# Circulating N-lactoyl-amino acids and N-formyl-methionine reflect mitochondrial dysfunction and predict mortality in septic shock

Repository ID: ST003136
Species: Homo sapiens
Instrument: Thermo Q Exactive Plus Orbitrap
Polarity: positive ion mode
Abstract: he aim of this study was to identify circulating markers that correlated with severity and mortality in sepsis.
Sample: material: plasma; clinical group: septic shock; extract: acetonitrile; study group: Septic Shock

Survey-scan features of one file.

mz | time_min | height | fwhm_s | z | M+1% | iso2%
130.080 | 4.43 | 9.7e4 | 4 | - | - | -
453.270 | 4.43 | 7.9e4 | 7 | - | - | -
115.075 | 4.43 | 6.3e4 | 6 | - | - | -
199.063 | 4.45 | 7.4e5 | 6 | 1 | 10 | -
348.238 | 4.45 | 6.1e5 | 7 | 1 | 20 | -
80.049 | 4.45 | 5.3e5 | 69 | - | - | -
483.260 | 4.45 | 4.3e5 | 10 | 1 | 32 | -
176.092 | 4.45 | 4.1e5 | 7 | - | - | -
221.092 | 4.45 | 3.8e5 | 11 | - | - | -
140.070 | 4.45 | 3.5e5 | 6 | - | - | -
268.090 | 4.45 | 1.9e5 | 11 | - | - | -
275.123 | 4.45 | 1.7e5 | 11 | - | - | -
171.113 | 4.45 | 1.5e5 | 8 | - | - | -
448.244 | 4.45 | 1.3e5 | 5 | - | - | -
231.134 | 4.45 | 1.0e5 | 5 | - | - | -
159.149 | 4.45 | 8.5e4 | 11 | - | - | -
341.147 | 4.45 | 7.3e4 | 7 | - | - | -
82.065 | 4.45 | 7.2e4 | 11 | - | - | -
288.101 | 4.45 | 6.9e4 | 5 | - | - | -
197.079 | 4.45 | 6.7e4 | 13 | - | - | -
284.064 | 4.45 | 6.5e4 | 5 | - | - | -
909.047 | 4.45 | 6.4e4 | 5 | - | - | -
188.128 | 4.47 | 4.5e5 | 7 | - | - | -
156.065 | 4.47 | 3.7e5 | 5 | - | - | -
348.103 | 4.47 | 2.9e5 | 7 | - | - | -
475.247 | 4.47 | 2.6e5 | 5 | - | - | -
221.045 | 4.47 | 1.7e5 | 7 | - | - | -
215.102 | 4.47 | 1.7e5 | 6 | - | - | -
98.060 | 4.47 | 1.7e5 | 10 | - | - | -
174.076 | 4.47 | 1.3e5 | 8 | - | - | -
180.063 | 4.47 | 1.2e5 | 5 | - | - | -
190.155 | 4.47 | 1.0e5 | 6 | - | - | -
198.074 | 4.47 | 8.8e4 | 6 | - | - | -
131.083 | 4.47 | 8.0e4 | 6 | - | - | -
176.066 | 4.47 | 7.0e4 | 5 | - | - | -
451.254 | 4.47 | 7.0e4 | 8 | - | - | -
997.944 | 4.47 | 6.6e4 | 8 | - | - | -
488.242 | 4.47 | 6.3e4 | 5 | - | - | -
186.112 | 4.49 | 1.3e6 | 6 | 1 | 10 | -
88.076 | 4.49 | 1.2e6 | 11 | - | - | -
148.097 | 4.49 | 5.1e5 | 6 | - | - | -
302.196 | 4.49 | 4.4e5 | 11 | 1 | 19 | -
138.055 | 4.49 | 4.2e5 | 8 | - | - | -
242.113 | 4.49 | 1.5e5 | 6 | - | - | -
196.058 | 4.49 | 1.4e5 | 6 | - | - | -
353.191 | 4.49 | 1.3e5 | 7 | - | - | -
840.365 | 4.49 | 1.3e5 | 15 | 1 | 44 | -
203.081 | 4.49 | 1.1e5 | 7 | - | - | -
122.063 | 4.49 | 9.8e4 | 10 | - | - | -
127.039 | 4.49 | 9.0e4 | 5 | - | - | -
430.161 | 4.49 | 7.3e4 | 6 | - | - | -
175.086 | 4.49 | 7.2e4 | 21 | - | - | -
257.186 | 4.49 | 6.3e4 | 5 | - | - | -
204.087 | 4.51 | 1.2e6 | 8 | 1 | 7 | -
162.076 | 4.51 | 7.3e5 | 6 | - | - | -
129.102 | 4.51 | 5.5e5 | 7 | - | - | -
186.076 | 4.51 | 4.5e5 | 10 | - | - | -
277.176 | 4.51 | 2.9e5 | 4 | - | - | -
192.102 | 4.51 | 2.7e5 | 6 | - | - | -
126.055 | 4.51 | 1.4e5 | 8 | - | - | -
346.222 | 4.51 | 1.3e5 | 7 | - | - | -
951.911 | 4.51 | 1.0e5 | 5 | - | - | -
960.909 | 4.51 | 8.2e4 | 5 | - | - | -
188.176 | 4.51 | 7.9e4 | 12 | - | - | -
199.001 | 4.51 | 7.3e4 | 13 | - | - | -
194.079 | 4.51 | 6.4e4 | 10 | - | - | -
128.071 | 4.53 | 8.8e5 | 7 | - | - | -
184.058 | 4.53 | 6.3e5 | 6 | - | - | -
260.053 | 4.53 | 5.1e5 | 6 | - | - | -
187.058 | 4.53 | 4.5e5 | 5 | - | - | -
104.071 | 4.53 | 2.1e5 | 8 | - | - | -
346.173 | 4.53 | 2.1e5 | 6 | - | - | -
175.057 | 4.53 | 2.0e5 | 6 | - | - | -
219.135 | 4.53 | 1.5e5 | 6 | - | - | -
359.124 | 4.53 | 9.5e4 | 7 | - | - | -
120.102 | 4.53 | 8.6e4 | 5 | - | - | -
99.066 | 4.53 | 7.6e4 | 12 | - | - | -
206.040 | 4.53 | 7.4e4 | 5 | - | - | -
262.038 | 4.55 | 1.2e6 | 8 | 1 | 11 | -
148.043 | 4.55 | 8.7e5 | 6 | - | - | -
85.028 | 4.55 | 8.1e5 | 7 | - | - | -
132.065 | 4.55 | 6.7e5 | 5 | - | - | -
102.037 | 4.55 | 6.0e5 | 6 | - | - | -
144.065 | 4.55 | 5.6e5 | 7 | - | - | -
222.097 | 4.55 | 5.3e5 | 8 | - | - | -
151.058 | 4.55 | 4.9e5 | 6 | - | - | -
217.118 | 4.55 | 4.7e5 | 6 | - | - | -
175.071 | 4.55 | 4.7e5 | 5 | - | - | -
106.049 | 4.55 | 4.3e5 | 6 | - | - | -
180.099 | 4.55 | 3.7e5 | 6 | - | - | -
295.132 | 4.55 | 3.6e5 | 5 | - | - | -
204.044 | 4.55 | 3.4e5 | 5 | - | - | -
216.171 | 4.55 | 3.4e5 | 5 | - | - | -
239.100 | 4.55 | 3.1e5 | 5 | - | - | -
194.022 | 4.55 | 3.0e5 | 5 | - | - | -
800.845 | 4.55 | 2.9e5 | 11 | 1 | 20 | -
151.055 | 4.55 | 2.2e5 | 5 | - | - | -
170.117 | 4.55 | 1.8e5 | 6 | - | - | -
104.992 | 4.55 | 1.7e5 | 13 | - | - | -
291.120 | 4.55 | 1.5e5 | 10 | - | - | -
215.064 | 4.55 | 1.4e5 | 5 | - | - | -
449.239 | 4.55 | 1.4e5 | 6 | - | - | -
398.253 | 4.55 | 1.4e5 | 7 | - | - | -
857.801 | 4.55 | 1.3e5 | 7 | - | - | -
189.123 | 4.55 | 1.2e5 | 4 | - | - | -
695.288 | 4.55 | 1.2e5 | 8 | - | - | -
127.086 | 4.55 | 1.2e5 | 7 | - | - | -
283.140 | 4.55 | 1.1e5 | 5 | - | - | -
96.044 | 4.55 | 9.8e4 | 38 | - | - | -
674.311 | 4.55 | 9.7e4 | 32 | - | - | -
585.269 | 4.55 | 9.1e4 | 10 | - | - | -
134.117 | 4.55 | 9.1e4 | 18 | - | - | -
263.089 | 4.55 | 9.1e4 | 5 | - | - | -
170.092 | 4.55 | 9.0e4 | 22 | - | - | -
162.112 | 4.55 | 7.4e4 | 11 | - | - | -
72.044 | 4.55 | 7.2e4 | 14 | - | - | -
318.181 | 4.55 | 7.0e4 | 10 | - | - | -
216.033 | 4.55 | 6.7e4 | 5 | - | - | -
87.026 | 4.57 | 5.7e5 | 6 | - | - | -
105.056 | 4.57 | 4.1e5 | 6 | - | - | -
606.328 | 4.57 | 3.6e5 | 10 | 1 | 36 | -
240.120 | 4.57 | 3.5e5 | 5 | - | - | -
195.113 | 4.57 | 3.3e5 | 6 | - | - | -
375.249 | 4.57 | 2.3e5 | 5 | - | - | -
159.065 | 4.57 | 1.8e5 | 6 | - | - | -
134.031 | 4.57 | 1.7e5 | 6 | - | - | -
659.327 | 4.57 | 8.8e4 | 17 | - | - | -
111.092 | 4.57 | 7.8e4 | 5 | - | - | -
105.037 | 4.57 | 7.3e4 | 6 | - | - | -
418.024 | 4.59 | 8.7e5 | 6 | - | - | -
519.088 | 4.59 | 4.7e5 | 5 | - | - | -
629.997 | 4.59 | 3.2e5 | 12 | - | - | -
743.174 | 4.59 | 3.0e5 | 9 | - | - | -
390.009 | 4.59 | 2.8e5 | 7 | - | - | -
563.351 | 4.59 | 1.0e5 | 8 | - | - | -
275.196 | 4.61 | 9.5e5 | 5 | - | - | -
125.004 | 4.61 | 6.9e5 | 7 | - | - | -
876.167 | 4.61 | 4.6e5 | 6 | 1 | 54 | -
156.022 | 4.61 | 4.4e5 | 6 | - | - | -
167.027 | 4.61 | 4.1e5 | 7 | - | - | -
732.184 | 4.61 | 2.7e5 | 7 | - | - | -
368.048 | 4.61 | 2.3e5 | 7 | - | - | -
983.238 | 4.61 | 2.2e5 | 8 | 1 | 70 | -
112.021 | 4.61 | 2.0e5 | 8 | - | - | -
120.281 | 4.61 | 1.9e5 | 9 | - | - | -
140.999 | 4.61 | 1.8e5 | 5 | - | - | -
485.122 | 4.61 | 1.3e5 | 5 | - | - | -
85.011 | 4.61 | 7.8e4 | 7 | - | - | -
961.256 | 4.63 | 1.2e6 | 6 | 1 | 62 | 25
224.115 | 4.63 | 1.1e6 | 8 | - | - | -
258.024 | 4.63 | 7.3e5 | 8 | - | - | -
338.236 | 4.63 | 6.8e5 | 5 | - | - | -
126.012 | 4.63 | 6.6e5 | 7 | - | - | -
324.058 | 4.63 | 5.9e5 | 7 | - | - | -
227.005 | 4.63 | 5.2e5 | 7 | - | - | -
491.114 | 4.63 | 3.1e5 | 7 | - | - | -
183.033 | 4.63 | 2.9e5 | 8 | - | - | -
156.011 | 4.63 | 1.9e5 | 9 | - | - | -
243.065 | 4.63 | 1.9e5 | 8 | - | - | -
182.025 | 4.63 | 1.8e5 | 6 | - | - | -
85.088 | 4.63 | 1.8e5 | 8 | - | - | -
236.162 | 4.65 | 1.1e6 | 6 | - | - | -
283.162 | 4.65 | 1.1e6 | 6 | 1 | 16 | -
629.496 | 4.65 | 7.8e5 | 11 | 1 | 23 | -
249.181 | 4.65 | 6.1e5 | 6 | - | - | -
260.149 | 4.65 | 4.8e5 | 6 | - | - | -
767.349 | 4.65 | 4.8e5 | 11 | 1 | 56 | -
184.528 | 4.65 | 3.0e5 | 7 | - | - | -
513.121 | 4.65 | 2.4e5 | 6 | - | - | -
203.175 | 4.65 | 2.0e5 | 5 | - | - | -
972.247 | 4.65 | 1.9e5 | 6 | 2 | 123 | -
198.525 | 4.65 | 1.5e5 | 8 | - | - | -
463.805 | 4.65 | 1.3e5 | 6 | - | - | -
156.042 | 4.67 | 1.1e6 | 9 | - | - | -
287.196 | 4.67 | 8.2e5 | 6 | - | - | -
273.121 | 4.67 | 6.0e5 | 6 | - | - | -
281.198 | 4.67 | 4.3e5 | 5 | - | - | -
732.686 | 4.67 | 3.4e5 | 7 | 2 | 72 | -
104.103 | 4.67 | 3.2e5 | 7 | - | - | -
328.139 | 4.67 | 3.1e5 | 11 | - | - | -
246.133 | 4.67 | 2.9e5 | 6 | - | - | -
334.159 | 4.67 | 1.9e5 | 11 | - | - | -
258.144 | 4.67 | 1.3e5 | 7 | - | - | -
145.099 | 4.67 | 1.2e5 | 9 | - | - | -
317.207 | 4.69 | 7.8e5 | 7 | - | - | -
166.083 | 4.69 | 4.6e5 | 7 | - | - | -
212.091 | 4.69 | 2.5e5 | 9 | - | - | -
744.176 | 4.69 | 1.9e5 | 8 | - | - | -
110.071 | 4.71 | 2.5e5 | 16 | - | - | -
294.213 | 4.71 | 1.7e5 | 5 | - | - | -
88.039 | 4.71 | 6.3e4 | 7 | - | - | -
202.155 | 4.73 | 7.8e5 | 6 | - | - | -
274.165 | 4.73 | 2.2e5 | 9 | - | - | -
91.054 | 4.75 | 1.0e6 | 4 | - | - | -
98.096 | 4.75 | 4.8e5 | 7 | - | - | -
606.126 | 4.75 | 1.1e5 | 6 | - | - | -
651.478 | 4.75 | 1.1e5 | 6 | - | - | -
422.174 | 4.75 | 8.9e4 | 5 | - | - | -
673.307 | 4.75 | 8.2e4 | 12 | - | - | -
177.134 | 4.77 | 1.3e6 | 6 | - | - | -
175.108 | 4.77 | 6.5e5 | 8 | - | - | -
251.196 | 4.77 | 4.7e5 | 6 | - | - | -
631.309 | 4.77 | 2.8e5 | 6 | 1 | 34 | -
643.378 | 4.77 | 2.7e5 | 5 | - | - | -
126.066 | 4.77 | 1.9e5 | 5 | - | - | -
118.045 | 4.77 | 1.5e5 | 7 | - | - | -
648.335 | 4.77 | 1.1e5 | 5 | - | - | -
440.006 | 4.77 | 1.1e5 | 8 | - | - | -
790.402 | 4.77 | 1.0e5 | 5 | - | - | -
475.171 | 4.77 | 7.7e4 | 13 | - | - | -
686.153 | 4.77 | 6.7e4 | 6 | - | - | -
141.041 | 4.77 | 6.5e4 | 11 | - | - | -
118.065 | 4.79 | 8.9e5 | 7 | - | - | -
799.843 | 4.79 | 8.7e5 | 7 | 1 | 23 | -
105.104 | 4.79 | 7.7e5 | 6 | - | - | -
119.083 | 4.79 | 7.1e5 | 12 | - | - | -
121.065 | 4.79 | 6.8e5 | 7 | - | - | -
183.078 | 4.79 | 5.9e5 | 7 | - | - | -
503.250 | 4.79 | 3.9e5 | 6 | 1 | 26 | -
244.079 | 4.79 | 3.9e5 | 8 | - | - | -
228.010 | 4.79 | 3.3e5 | 6 | - | - | -
815.816 | 4.79 | 3.3e5 | 6 | - | - | -
107.049 | 4.79 | 3.2e5 | 8 | - | - | -
103.054 | 4.79 | 3.1e5 | 6 | - | - | -
708.134 | 4.79 | 3.0e5 | 7 | 1 | 30 | -
137.060 | 4.79 | 2.8e5 | 6 | - | - | -
134.060 | 4.79 | 2.5e5 | 9 | - | - | -
258.108 | 4.79 | 1.9e5 | 5 | - | - | -
109.065 | 4.79 | 1.7e5 | 7 | - | - | -
643.333 | 4.79 | 1.6e5 | 12 | - | - | -
427.023 | 4.79 | 1.6e5 | 5 | - | - | -
116.107 | 4.79 | 1.5e5 | 22 | - | - | -
223.107 | 4.79 | 1.5e5 | 5 | - | - | -
148.114 | 4.79 | 1.3e5 | 7 | - | - | -
77.038 | 4.79 | 1.1e5 | 6 | - | - | -
350.120 | 4.79 | 8.3e4 | 5 | - | - | -
222.097 | 4.79 | 8.3e4 | 13 | - | - | -
477.213 | 4.79 | 7.0e4 | 9 | - | - | -
344.158 | 4.81 | 7.3e5 | 7 | 1 | 22 | -
164.070 | 4.81 | 6.3e5 | 8 | - | - | -
226.045 | 4.81 | 5.8e5 | 6 | - | - | -
204.063 | 4.81 | 4.7e5 | 6 | - | - | -
241.079 | 4.81 | 4.6e5 | 5 | - | - | -
168.044 | 4.81 | 3.3e5 | 6 | - | - | -
219.097 | 4.81 | 2.7e5 | 7 | - | - | -
190.025 | 4.81 | 2.5e5 | 5 | - | - | -
201.159 | 4.81 | 2.4e5 | 6 | - | - | -
320.197 | 4.81 | 1.9e5 | 7 | - | - | -
657.312 | 4.81 | 1.6e5 | 16 | - | - | -
433.031 | 4.81 | 1.6e5 | 5 | - | - | -
663.299 | 4.81 | 1.4e5 | 6 | - | - | -
383.057 | 4.81 | 1.2e5 | 6 | - | - | -
188.070 | 4.81 | 1.1e5 | 7 | - | - | -
305.149 | 4.81 | 7.6e4 | 7 | - | - | -
146.060 | 4.81 | 7.4e4 | 12 | - | - | -
348.069 | 4.81 | 7.4e4 | 7 | - | - | -
318.190 | 4.81 | 6.9e4 | 5 | - | - | -
203.052 | 4.83 | 8.3e5 | 6 | - | - | -
276.180 | 4.83 | 7.4e5 | 6 | 1 | 18 | -
196.023 | 4.83 | 3.6e5 | 6 | - | - | -
213.084 | 4.83 | 3.5e5 | 5 | - | - | -
159.113 | 4.83 | 3.0e5 | 9 | - | - | -
765.333 | 4.83 | 2.7e5 | 7 | 1 | 42 | -
174.112 | 4.83 | 2.3e5 | 11 | - | - | -
322.176 | 4.83 | 2.0e5 | 8 | - | - | -
233.063 | 4.83 | 2.0e5 | 9 | - | - | -
182.095 | 4.83 | 1.4e5 | 6 | - | - | -
307.026 | 4.83 | 1.4e5 | 5 | - | - | -
259.094 | 4.83 | 1.3e5 | 4 | - | - | -
223.966 | 4.83 | 1.2e5 | 7 | - | - | -
245.149 | 4.83 | 1.2e5 | 9 | - | - | -
187.107 | 4.83 | 1.2e5 | 7 | - | - | -
242.113 | 4.83 | 1.1e5 | 5 | - | - | -
360.131 | 4.83 | 1.0e5 | 5 | - | - | -
101.071 | 4.83 | 1.0e5 | 11 | - | - | -
291.120 | 4.83 | 9.9e4 | 5 | - | - | -
167.037 | 4.83 | 8.7e4 | 9 | - | - | -
381.187 | 4.83 | 7.5e4 | 5 | - | - | -
679.294 | 4.83 | 7.2e4 | 5 | - | - | -
319.107 | 4.83 | 7.0e4 | 8 | - | - | -
275.068 | 4.83 | 6.4e4 | 6 | - | - | -
169.986 | 4.84 | 9.7e5 | 5 | - | - | -
129.066 | 4.84 | 9.4e5 | 6 | - | - | -
169.058 | 4.84 | 9.4e5 | 6 | - | - | -
337.175 | 4.84 | 8.2e5 | 9 | 1 | 19 | -
147.076 | 4.84 | 7.3e5 | 7 | - | - | -
122.081 | 4.84 | 5.5e5 | 11 | - | - | -
180.088 | 4.84 | 5.4e5 | 7 | - | - | -
307.096 | 4.84 | 4.0e5 | 5 | - | - | -
201.984 | 4.84 | 3.8e5 | 7 | - | - | -
191.102 | 4.84 | 2.9e5 | 7 | - | - | -
374.253 | 4.84 | 2.5e5 | 6 | 1 | 30 | -
924.856 | 4.84 | 2.4e5 | 4 | - | - | -
98.035 | 4.84 | 1.9e5 | 11 | - | - | -
263.074 | 4.84 | 1.6e5 | 6 | - | - | -
90.091 | 4.84 | 1.6e5 | 12 | - | - | -
435.252 | 4.84 | 1.5e5 | 7 | - | - | -
244.061 | 4.84 | 1.5e5 | 7 | - | - | -
115.061 | 4.84 | 1.4e5 | 11 | - | - | -
592.320 | 4.84 | 1.3e5 | 9 | - | - | -
332.189 | 4.84 | 1.2e5 | 6 | - | - | -
319.184 | 4.84 | 8.4e4 | 8 | - | - | -
247.094 | 4.84 | 8.1e4 | 6 | - | - | -
144.066 | 4.84 | 7.3e4 | 9 | - | - | -
174.087 | 4.84 | 6.7e4 | 6 | - | - | -
222.079 | 4.86 | 1.0e6 | 6 | 1 | 9 | -
118.083 | 4.86 | 9.1e5 | 6 | - | - | -
175.071 | 4.86 | 8.6e5 | 6 | - | - | -
305.182 | 4.86 | 6.4e5 | 7 | - | - | -
108.011 | 4.86 | 5.6e5 | 5 | - | - | -
103.087 | 4.86 | 5.2e5 | 7 | - | - | -
86.060 | 4.86 | 4.4e5 | 8 | - | - | -
136.043 | 4.86 | 3.8e5 | 8 | - | - | -
74.024 | 4.86 | 3.5e5 | 6 | - | - | -
641.317 | 4.86 | 3.3e5 | 29 | 1 | 33 | -
144.113 | 4.86 | 2.9e5 | 7 | - | - | -
189.100 | 4.86 | 2.6e5 | 6 | - | - | -
557.125 | 4.86 | 2.4e5 | 5 | - | - | -
306.180 | 4.86 | 2.0e5 | 7 | - | - | -
276.101 | 4.86 | 1.2e5 | 5 | - | - | -
682.138 | 4.86 | 1.1e5 | 6 | - | - | -
263.142 | 4.86 | 1.1e5 | 5 | - | - | -
206.113 | 4.86 | 9.7e4 | 6 | - | - | -
924.950 | 4.86 | 9.0e4 | 5 | - | - | -
162.050 | 4.86 | 8.6e4 | 5 | - | - | -
758.568 | 4.86 | 7.8e4 | 15 | - | - | -
315.127 | 4.86 | 7.3e4 | 5 | - | - | -
96.081 | 4.86 | 7.2e4 | 7 | - | - | -
760.583 | 4.86 | 6.4e4 | 6 | - | - | -
894.940 | 4.88 | 6.1e5 | 7 | - | - | -
155.081 | 4.88 | 4.1e5 | 7 | - | - | -
218.150 | 4.88 | 3.5e5 | 6 | - | - | -
211.144 | 4.88 | 1.4e5 | 6 | - | - | -
533.111 | 4.88 | 8.1e4 | 6 | - | - | -
127.021 | 4.90 | 9.5e5 | 6 | - | - | -
158.081 | 4.90 | 6.6e5 | 6 | - | - | -
493.130 | 4.90 | 6.4e5 | 6 | 1 | 12 | -
104.082 | 4.90 | 6.4e5 | 6 | - | - | -
143.048 | 4.90 | 6.4e5 | 6 | - | - | -
130.050 | 4.90 | 5.4e5 | 6 | - | - | -
376.051 | 4.90 | 5.2e5 | 7 | - | - | -
618.144 | 4.90 | 3.7e5 | 5 | - | - | -
228.098 | 4.90 | 3.5e5 | 4 | - | - | -
372.237 | 4.90 | 2.6e5 | 5 | - | - | -
743.159 | 4.90 | 2.1e5 | 5 | - | - | -
254.138 | 4.90 | 1.9e5 | 8 | - | - | -
301.118 | 4.90 | 1.8e5 | 8 | - | - | -
170.092 | 4.90 | 1.2e5 | 12 | - | - | -
176.092 | 4.90 | 1.1e5 | 5 | - | - | -
188.176 | 4.90 | 1.0e5 | 8 | - | - | -
159.071 | 4.90 | 8.6e4 | 11 | - | - | -
80.964 | 4.90 | 8.6e4 | 5 | - | - | -
92.037 | 4.90 | 7.2e4 | 13 | - | - | -
186.076 | 4.90 | 6.7e4 | 9 | - | - | -
368.115 | 4.90 | 6.7e4 | 5 | - | - | -
898.089 | 4.90 | 6.6e4 | 5 | - | - | -
501.065 | 4.92 | 8.4e5 | 7 | - | - | -
626.080 | 4.92 | 5.9e5 | 6 | 1 | 13 | -
127.019 | 4.92 | 4.3e5 | 6 | - | - | -
125.071 | 4.92 | 3.9e5 | 7 | - | - | -
294.154 | 4.92 | 3.0e5 | 6 | - | - | -
153.066 | 4.92 | 2.0e5 | 5 | - | - | -
751.094 | 4.92 | 2.0e5 | 5 | - | - | -
202.093 | 4.92 | 8.9e4 | 5 | - | - | -
96.068 | 4.92 | 8.9e4 | 5 | - | - | -
120.102 | 4.92 | 6.5e4 | 6 | - | - | -
138.055 | 4.94 | 1.0e6 | 13 | - | - | -
773.076 | 4.94 | 9.5e5 | 8 | 1 | 22 | 30
523.047 | 4.94 | 9.2e5 | 9 | - | - | -
648.062 | 4.94 | 2.4e5 | 6 | 1 | 36 | -
202.143 | 4.94 | 2.1e5 | 6 | - | - | -
220.118 | 4.94 | 2.1e5 | 5 | - | - | -
300.174 | 4.94 | 2.1e5 | 6 | - | - | -
542.147 | 4.94 | 1.7e5 | 6 | - | - | -
145.133 | 4.94 | 1.6e5 | 6 | - | - | -
525.043 | 4.94 | 1.4e5 | 7 | - | - | -
244.111 | 4.94 | 1.4e5 | 12 | - | - | -
711.568 | 4.94 | 9.5e4 | 6 | - | - | -
113.035 | 4.94 | 9.4e4 | 5 | - | - | -
398.033 | 4.96 | 7.9e5 | 9 | - | - | -
273.018 | 4.96 | 2.7e5 | 11 | - | - | -
795.057 | 4.96 | 2.3e5 | 4 | - | - | -
180.102 | 4.96 | 2.0e5 | 13 | - | - | -
902.874 | 4.96 | 1.7e5 | 8 | - | - | -
128.107 | 4.96 | 8.6e4 | 14 | - | - | -
321.202 | 4.98 | 1.2e6 | 7 | - | - | -
145.049 | 4.98 | 1.2e6 | 9 | - | - | -
167.031 | 4.98 | 8.9e5 | 7 | - | - | -
102.091 | 4.98 | 6.5e5 | 13 | - | - | -
242.078 | 4.98 | 4.2e5 | 6 | - | - | -
420.014 | 4.98 | 3.5e5 | 6 | - | - | -
204.332 | 4.98 | 1.7e5 | 5 | - | - | -
347.217 | 4.98 | 1.4e5 | 5 | - | - | -
97.040 | 4.98 | 1.3e5 | 12 | - | - | -
457.301 | 5.00 | 5.0e5 | 5 | - | - | -
251.136 | 5.00 | 3.4e5 | 5 | - | - | -
441.996 | 5.00 | 2.3e5 | 5 | - | - | -
84.081 | 5.02 | 1.0e6 | 7 | - | - | -
204.219 | 5.02 | 9.6e5 | 9 | - | - | -
892.924 | 5.02 | 8.6e5 | 7 | 1 | 27 | -
